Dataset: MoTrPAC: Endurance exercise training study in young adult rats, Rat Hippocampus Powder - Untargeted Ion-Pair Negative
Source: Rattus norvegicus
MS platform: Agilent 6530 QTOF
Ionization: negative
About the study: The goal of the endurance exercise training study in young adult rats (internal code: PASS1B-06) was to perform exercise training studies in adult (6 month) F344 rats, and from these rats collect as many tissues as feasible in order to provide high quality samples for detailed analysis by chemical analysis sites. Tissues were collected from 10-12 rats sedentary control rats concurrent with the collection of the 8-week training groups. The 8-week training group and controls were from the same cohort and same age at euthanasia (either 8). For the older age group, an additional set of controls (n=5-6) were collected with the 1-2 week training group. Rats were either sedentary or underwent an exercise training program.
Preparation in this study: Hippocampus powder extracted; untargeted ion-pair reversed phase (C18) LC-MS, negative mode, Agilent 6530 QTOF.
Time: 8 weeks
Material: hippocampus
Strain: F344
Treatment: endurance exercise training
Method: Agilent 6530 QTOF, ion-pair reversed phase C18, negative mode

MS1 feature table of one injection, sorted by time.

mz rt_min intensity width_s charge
1134.031 14.31 1.6e3 15 -
1166.041 14.31 1.6e3 17 -
1128.050 14.31 1.5e3 9 -
1017.021 14.31 1.5e3 21 -
1057.027 14.31 1.5e3 24 -
1007.027 14.31 1.3e3 20 -
586.314 14.31 1.3e3 11 -
1059.012 14.31 1.2e3 17 -
995.010 14.31 1.2e3 20 -
933.014 14.31 1.0e3 9 -
944.017 14.31 1.0e3 6 -
1105.026 14.33 1.8e3 18 -
966.022 14.33 1.7e3 20 -
987.025 14.33 1.4e3 11 -
1047.019 14.33 1.3e3 11 -
962.034 14.33 1.3e3 14 -
1052.043 14.33 1.2e3 5 -
1016.034 14.33 1.2e3 13 -
1028.017 14.35 1.5e3 19 -
517.094 14.36 3.7e3 7 -
1181.301 14.36 2.8e3 5 -
593.145 14.36 2.6e3 7 -
555.389 14.36 2.4e3 7 -
596.120 14.36 2.4e3 5 -
599.095 14.36 1.8e3 8 -
954.546 14.36 1.7e3 5 -
519.298 14.36 1.6e3 8 -
79.956 14.36 1.6e3 5 -
567.302 14.36 1.5e3 5 -
777.453 14.36 1.5e3 5 -
747.423 14.36 1.2e3 5 -
1031.019 14.36 1.1e3 9 -
886.451 14.36 1.0e3 5 -
1083.027 14.38 1.2e3 19 -
963.033 14.38 1.1e3 10 -
556.273 14.40 4.9e3 10 -
775.451 14.40 4.1e3 5 -
692.443 14.40 4.0e3 6 1
978.148 14.40 3.2e3 8 1
964.011 14.40 1.4e3 12 -
670.251 14.41 3.8e3 5 1
690.019 14.41 3.4e3 10 -
755.229 14.41 2.2e3 9 -
1048.027 14.41 2.0e3 16 -
1063.124 14.41 1.9e3 8 1
1139.022 14.41 1.9e3 15 -
1167.016 14.41 1.9e3 18 -
958.382 14.41 1.8e3 6 -
1115.010 14.41 1.8e3 12 -
1052.025 14.41 1.7e3 22 -
1136.049 14.41 1.7e3 25 -
599.297 14.41 1.7e3 8 -
1043.004 14.41 1.6e3 5 -
1079.020 14.41 1.4e3 21 -
437.092 14.41 1.4e3 6 -
1023.009 14.41 1.4e3 9 1
976.012 14.41 1.4e3 32 -
1188.022 14.41 1.3e3 8 -
1131.024 14.41 1.1e3 17 -
1013.011 14.41 1.0e3 16 -
379.148 14.43 2.5e3 5 -
1070.025 14.43 2.0e3 24 -
1162.028 14.43 2.0e3 26 -
1144.030 14.43 2.0e3 17 -
1172.032 14.43 2.0e3 39 -
857.993 14.43 1.8e3 4 -
1170.037 14.43 1.7e3 23 -
1176.038 14.43 1.7e3 32 -
1088.023 14.43 1.7e3 21 -
1194.021 14.43 1.7e3 5 -
1090.026 14.43 1.6e3 39 -
1068.022 14.43 1.5e3 14 -
1050.021 14.43 1.5e3 15 -
574.296 14.43 1.5e3 12 -
1058.018 14.43 1.5e3 26 -
1105.003 14.43 1.4e3 5 -
1032.014 14.43 1.4e3 30 -
1006.023 14.43 1.4e3 19 -
984.996 14.43 1.4e3 17 -
1008.014 14.43 1.4e3 18 -
1082.020 14.43 1.4e3 7 -
955.988 14.43 1.3e3 6 -
934.007 14.43 1.3e3 17 -
1004.022 14.43 1.3e3 27 -
996.009 14.43 1.2e3 30 -
801.966 14.45 4.4e3 5 -
130.943 14.45 3.5e3 49 -
628.342 14.45 3.1e3 8 1
672.366 14.45 2.7e3 13 -
1110.022 14.45 2.1e3 26 -
585.318 14.45 2.1e3 4 -
467.099 14.45 2.1e3 4 -
1196.028 14.45 2.0e3 11 -
1084.024 14.45 2.0e3 32 -
1086.034 14.45 1.9e3 26 -
1128.023 14.45 1.9e3 17 -
1033.995 14.45 1.7e3 35 -
1018.020 14.45 1.7e3 26 1
552.073 14.45 1.7e3 3 -
1176.022 14.45 1.7e3 24 -
